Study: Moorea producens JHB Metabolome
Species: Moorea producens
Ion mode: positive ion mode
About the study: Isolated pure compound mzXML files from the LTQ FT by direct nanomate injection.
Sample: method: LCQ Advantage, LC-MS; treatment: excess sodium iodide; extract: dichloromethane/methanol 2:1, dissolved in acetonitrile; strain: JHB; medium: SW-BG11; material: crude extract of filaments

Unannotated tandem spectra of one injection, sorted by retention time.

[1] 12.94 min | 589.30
230.0239  5, 257.9945  3, 258.7396  4, 355.0116  3,
369.4371  7, 376.1343  7, 422.3947  4, 425.1617  8,
426.1605  4, 471.2067  7, 473.2719  80, 492.0148  100,
509.3127  4, 548.0396  4, 553.1263  14, 557.0745  34

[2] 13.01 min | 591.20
184.0287  83, 201.9854  5, 207.1381  3, 256.2120  3,
258.0166  4, 270.2795  3, 336.0010  4, 366.8392  3,
369.1494  4, 371.9452  44, 376.3281  4, 389.9161  3,
407.9705  98, 427.1618  11, 471.2138  8, 473.2915  77,
474.2703  18, 478.1693  4, 493.0410  3, 494.0385  100,
509.2613  4, 554.3389  4, 555.0122  69, 559.0414  24

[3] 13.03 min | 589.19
270.3036  3, 271.9915  12, 272.7333  4, 288.2073  6,
324.8145  10, 344.9452  10, 375.9399  4, 423.9584  3,
471.4391  4, 473.2911  100, 492.0698  75, 509.2897  6,
543.9263  4, 553.0398  10

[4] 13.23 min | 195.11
109.9754  5, 138.2513  100, 139.2036  18, 151.7340  6,
168.1200  5

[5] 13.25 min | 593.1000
183.8730  65, 185.0041  13, 257.7145  13, 320.9640  28,
365.1074  8, 371.7524  79, 373.8371  44, 377.3522  17,
409.2643  60, 409.9919  89, 427.9848  22, 429.0560  10,
429.9030  15, 473.1312  64, 474.2798  52, 494.8687  28,
496.0804  54, 524.4529  10, 532.0005  12, 555.1357  4,
556.6697  100, 559.8334  5, 560.9895  5

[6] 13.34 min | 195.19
137.9387  100, 150.9688  19

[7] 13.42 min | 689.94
495.5478  5, 590.6362  9, 618.1675  5, 629.9352  5,
632.1260  9, 651.0750  100, 652.0879  19, 653.0409  36,
653.6744  4, 654.3721  6, 671.3875  3

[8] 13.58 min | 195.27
138.1374  100, 138.8732  36

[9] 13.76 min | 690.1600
417.3483  16, 549.4653  9, 602.0857  5, 621.4277  21,
632.1860  21, 633.2208  11, 642.5781  8, 651.1577  56,
652.1058  44, 653.0005  100, 653.9513  35

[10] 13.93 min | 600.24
204.9307  6, 231.0540  3, 262.9520  24, 343.2024  11,
361.0166  33, 377.2418  4, 379.0447  15, 380.9893  12,
438.7221  8, 519.3511  33, 537.0570  100, 556.0708  7

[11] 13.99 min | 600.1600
178.9840  6, 220.9743  11, 222.9330  5, 263.1232  18,
315.2200  3, 317.1910  5, 341.2040  5, 342.9940  6,
361.1322  20, 380.9576  34, 519.3394  29, 537.0249  100

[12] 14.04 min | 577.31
305.0863  4, 343.3899  5, 361.1894  4, 375.2552  18,
393.2401  9, 393.9357  3, 410.4505  9, 411.7280  6,
414.3936  4, 415.3651  100, 416.5126  9, 419.1190  33,
421.0043  14, 421.9366  33, 423.8944  5, 431.8214  3,
435.1750  15, 441.5099  5, 450.4506  11, 517.1420  44,
519.4626  22, 533.2341  100, 534.2870  14, 541.3809  20,
559.2456  8, 560.3401  13

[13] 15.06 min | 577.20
264.7223  9, 294.2258  7, 372.7328  17, 394.1831  9,
402.2399  11, 407.9536  6, 414.8901  52, 415.6945  9,
420.9227  23, 423.4268  13, 437.7531  6, 440.6941  6,
441.5199  21, 508.6044  13, 517.1376  36, 518.0173  12,
533.2976  66, 534.4691  4, 559.1345  100

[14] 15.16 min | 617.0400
579.1412  69, 580.2134  12, 581.0920  100

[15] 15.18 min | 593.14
368.9452  14, 374.0835  13, 410.0253  5, 557.0358  100

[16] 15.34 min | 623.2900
383.1467  44, 409.1153  3, 421.3198  4, 422.2072  5,
423.4133  14, 497.2244  40, 520.2563  3, 538.3240  100

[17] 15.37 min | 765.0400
414.0761  4, 445.1068  4, 472.1312  4, 511.2780  100,
512.2749  29, 628.0618  7, 655.2144  13, 667.7771  11,
696.6523  19, 732.6919  12, 746.9019  9

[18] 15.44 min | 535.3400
341.1676  11, 379.1903  24, 383.1863  19, 393.7962  5,
398.3536  3, 399.7334  3, 402.3003  6, 405.7885  3,
407.0073  9, 408.7234  8, 412.4234  4, 415.2756  8,
420.5096  4, 422.8769  31, 423.7813  20, 426.7116  4,
437.4605  10, 441.5024  22, 450.2378  4, 466.7492  9,
517.2207  100, 518.2810  22

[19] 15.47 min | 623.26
379.1660  15, 383.0542  75, 409.9534  12, 420.2452  16,
421.7396  29, 422.6764  7, 423.4529  6, 486.7521  4,
496.9111  23, 537.9893  72, 554.5319  42, 560.7876  40,
562.4391  100, 563.4196  7, 576.1846  16, 588.9004  21,
605.5972  9

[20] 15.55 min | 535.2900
379.2508  20, 380.2219  4, 383.2045  17, 401.1873  10,
405.9267  4, 407.2919  4, 414.8281  4, 415.8365  6,
419.3021  6, 421.7766  4, 430.2527  7, 441.8110  5,
442.8627  3, 517.2305  100

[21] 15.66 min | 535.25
353.9775  9, 379.0839  15, 380.2256  6, 383.2456  7,
401.3390  3, 402.7887  3, 415.0334  4, 422.0070  7,
422.8445  11, 434.0184  4, 440.2494  4, 440.9744  4,
441.7227  3, 517.1918  100, 518.2983  5

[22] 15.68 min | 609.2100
472.7303  11, 504.3567  4, 515.4209  8, 531.3547  39,
546.9843  5, 563.5479  6, 591.1708  100

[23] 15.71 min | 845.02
388.9551  27, 590.1362  100, 591.0973  21, 591.8530  13,
613.2222  24, 648.5116  8, 708.2676  48, 716.8651  17,
747.7853  5, 760.0594  5, 776.5796  24, 777.6484  18

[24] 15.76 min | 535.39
342.4086  4, 379.2462  13, 383.0518  10, 400.7567  7,
401.4929  6, 403.2204  4, 405.3089  5, 406.0651  4,
416.8312  7, 419.6665  6, 421.4425  9, 422.1110  4,
423.4050  29, 425.2184  7, 441.8039  9, 442.4229  9,
491.4184  4, 506.8493  4, 517.2520  100, 518.2858  9

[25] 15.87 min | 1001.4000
608.2969  100, 609.4180  27, 610.2622  94, 720.2070  4,
969.2648  8

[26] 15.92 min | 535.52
275.9918  3, 341.1237  5, 379.1661  22, 383.0456  10,
401.0674  5, 415.9537  4, 420.3684  9, 422.5013  6,
423.1619  27, 423.8282  18, 424.9572  3, 440.9411  6,
441.8534  8, 517.1946  100, 518.2148  21

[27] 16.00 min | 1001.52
413.9926  10, 511.2499  4, 608.2927  100, 609.4171  20,
610.2263  52, 720.2666  10, 969.3518  5

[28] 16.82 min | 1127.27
540.1006  4, 570.3462  6, 608.1555  21, 610.2375  36,
718.2974  5, 734.0640  53, 735.9894  100, 845.1550  6,
1089.0845  10, 1094.0042  46, 1095.0732  17

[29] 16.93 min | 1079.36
608.3005  83, 609.3464  3, 610.2463  22, 686.2356  30,
687.3267  10, 688.1838  100, 718.1667  3, 798.1107  4,
1047.2117  16

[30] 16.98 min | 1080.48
570.3783  5, 608.3035  57, 609.2898  82, 610.3329  14,
611.2922  31, 686.2180  14, 687.2087  27, 688.2180  81,
689.1675  100, 719.2593  5, 797.7145  5, 799.2036  5,
962.2335  8, 964.3231  4, 1044.2974  4, 1048.2139  20

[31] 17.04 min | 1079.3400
608.2520  59, 609.2161  8, 610.2493  27, 686.0951  18,
687.1785  6, 688.0906  100, 702.0614  5, 718.1956  3,
798.1863  8, 961.2534  10, 961.8801  5, 1043.0332  5,
1047.1301  10

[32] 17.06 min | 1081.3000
349.3792  11, 466.2006  4, 494.1312  9, 496.4541  6,
512.9126  9, 591.2031  4, 608.4460  100, 609.4719  12,
610.3501  60, 611.2455  6, 612.0388  7, 655.9945  6,
688.1592  96, 689.0984  39, 690.1663  74, 719.8403  12,
798.0430  37, 799.0400  12, 800.4924  7, 961.4070  23,
1040.9702  37, 1045.0100  15, 1045.6311  3

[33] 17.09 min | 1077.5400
491.9095  5, 509.6671  10, 608.1593  58, 686.1487  100,
796.0339  8, 961.2549  17, 965.3369  8, 1041.4302  5,
1045.3799  15

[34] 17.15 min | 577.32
221.0898  3, 259.7285  7, 291.7288  3, 344.2860  5,
375.0293  4, 389.9672  4, 394.1633  3, 414.6725  9,
416.7145  5, 421.2534  13, 422.0729  3, 423.5033  5,
424.7982  5, 508.5682  5, 517.1987  7, 518.3578  8,
533.3823  11, 542.0038  4, 558.4092  3, 559.2751  100,
560.4692  10

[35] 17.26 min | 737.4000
497.2145  72, 611.3215  72, 652.3511  100

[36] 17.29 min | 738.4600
497.2856  87, 498.3255  17, 611.3110  60, 612.2979  17,
652.3491  100, 653.4072  34

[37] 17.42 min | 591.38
459.3968  3, 485.2225  7, 515.3420  24, 531.2607  100,
541.1545  9, 559.2202  33

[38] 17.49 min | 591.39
308.3358  4, 414.0326  5, 459.3633  4, 473.1297  11,
484.5485  4, 485.2406  16, 486.4672  30, 503.2617  10,
515.3223  22, 531.3074  100, 531.9828  7, 541.3047  27,
559.1602  45

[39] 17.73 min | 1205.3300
473.1838  4, 494.1721  7, 686.1855  17, 687.1648  5,
688.2317  100, 702.0601  5, 734.1738  70, 735.2992  17,
736.1802  39, 960.3883  4, 961.7687  7, 997.5807  4,
1167.2598  6, 1169.3699  3, 1173.2495  8

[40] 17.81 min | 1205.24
442.9845  5, 453.3239  10, 637.3240  5, 652.4402  3,
672.5449  5, 686.2272  24, 687.0740  4, 688.1614  100,
698.2234  6, 703.3865  6, 734.1799  85, 735.1206  15,
736.1584  46, 798.1660  12, 845.3257  8, 960.2799  7,
1041.4529  17, 1063.1377  5, 1169.0378  17, 1172.9585  9
